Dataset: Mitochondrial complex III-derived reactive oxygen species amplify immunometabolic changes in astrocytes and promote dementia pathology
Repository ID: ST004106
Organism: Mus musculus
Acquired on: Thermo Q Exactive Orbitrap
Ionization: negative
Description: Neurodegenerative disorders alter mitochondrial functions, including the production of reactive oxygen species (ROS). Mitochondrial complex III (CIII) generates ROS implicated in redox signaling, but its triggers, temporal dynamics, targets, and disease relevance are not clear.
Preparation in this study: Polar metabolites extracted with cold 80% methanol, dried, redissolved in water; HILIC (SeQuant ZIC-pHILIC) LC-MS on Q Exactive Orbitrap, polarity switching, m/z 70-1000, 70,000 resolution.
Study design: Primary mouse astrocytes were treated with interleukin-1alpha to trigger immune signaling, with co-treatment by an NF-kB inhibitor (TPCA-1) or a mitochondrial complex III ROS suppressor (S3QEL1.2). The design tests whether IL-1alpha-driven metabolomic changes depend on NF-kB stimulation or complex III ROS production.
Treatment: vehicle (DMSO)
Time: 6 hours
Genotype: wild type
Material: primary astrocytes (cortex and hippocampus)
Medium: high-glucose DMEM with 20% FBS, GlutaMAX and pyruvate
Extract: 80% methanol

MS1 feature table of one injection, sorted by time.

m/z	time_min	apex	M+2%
381.005	6.20	5.1e4	-
447.034	6.22	1.2e5	-
151.061	6.22	7.2e4	-
465.032	6.22	6.2e4	30
531.004	6.22	6.0e4	-
318.995	6.22	3.9e4	-
285.026	6.24	1.2e5	-
146.908	6.24	4.9e4	-
132.057	6.28	3.7e5	-
121.052	6.28	3.5e5	-
136.051	6.28	2.6e5	-
148.051	6.28	2.2e5	-
150.067	6.28	1.8e5	-
163.062	6.28	1.1e5	-
175.062	6.28	1.0e5	-
162.067	6.28	1.0e5	-
135.068	6.28	8.4e4	-
147.067	6.28	8.2e4	-
166.062	6.28	6.7e4	-
299.002	6.28	5.4e4	-
160.062	6.28	5.0e4	-
301.026	6.30	8.9e4	-
277.042	6.33	5.9e4	-
365.031	6.35	3.2e5	-
217.034	6.35	1.8e5	-
359.046	6.35	1.2e5	-
220.009	6.35	1.1e5	-
118.969	6.35	7.1e4	-
507.042	6.35	7.0e4	30
192.990	6.35	6.6e4	-
217.021	6.35	5.9e4	-
204.000	6.35	5.5e4	-
299.037	6.35	5.2e4	-
381.027	6.35	4.7e4	-
343.037	6.37	3.5e5	-
425.040	6.37	1.6e5	32
501.665	6.37	6.4e4	-
500.657	6.37	4.0e4	-
613.007	6.37	3.9e4	-
136.051	6.41	3.4e5	-
121.041	6.41	6.9e4	-
232.975	6.43	1.2e5	-
138.067	6.43	1.1e5	-
134.072	6.43	7.2e4	-
154.062	6.43	6.9e4	-
146.072	6.43	6.9e4	-
160.063	6.43	6.6e4	-
108.057	6.43	5.7e4	-
191.094	6.43	4.8e4	-
168.078	6.43	4.7e4	-
205.073	6.43	4.5e4	-
212.094	6.43	4.2e4	-
180.078	6.43	4.2e4	-
201.018	6.46	6.1e4	-
121.052	6.48	4.5e5	-
148.051	6.48	3.0e5	-
150.067	6.48	2.4e5	-
159.067	6.48	2.0e5	-
133.052	6.48	1.8e5	-
171.067	6.48	1.7e5	-
147.068	6.48	1.4e5	-
163.062	6.48	1.4e5	-
284.030	6.48	1.4e5	-
175.062	6.48	1.3e5	-
173.083	6.48	1.3e5	-
162.067	6.48	1.2e5	-
135.068	6.48	1.1e5	-
149.047	6.48	8.7e4	-
189.078	6.48	8.5e4	-
144.057	6.48	8.2e4	-
202.073	6.48	8.1e4	-
108.020	6.48	8.0e4	-
200.094	6.48	7.3e4	-
186.078	6.48	7.3e4	-
366.033	6.48	7.3e4	-
166.062	6.48	7.0e4	-
198.078	6.48	6.6e4	-
242.013	6.48	6.3e4	-
201.016	6.48	5.9e4	-
216.089	6.48	5.8e4	-
158.072	6.48	5.8e4	-
591.013	6.48	5.4e4	-
187.062	6.48	5.4e4	-
201.077	6.48	5.4e4	-
379.003	6.48	5.3e4	-
160.051	6.48	5.0e4	-
225.089	6.48	4.6e4	-
174.078	6.48	4.2e4	-
190.073	6.48	3.8e4	-
214.073	6.48	3.7e4	-
174.067	6.48	3.6e4	-
201.035	6.50	5.1e4	-
305.023	6.50	4.0e4	-
204.066	6.52	2.0e5	-
345.034	6.52	1.0e5	-
226.083	6.52	4.6e4	-
357.061	6.54	1.6e5	-
274.036	6.56	6.0e4	-
161.045	6.58	1.5e5	-
220.065	6.58	6.3e4	-
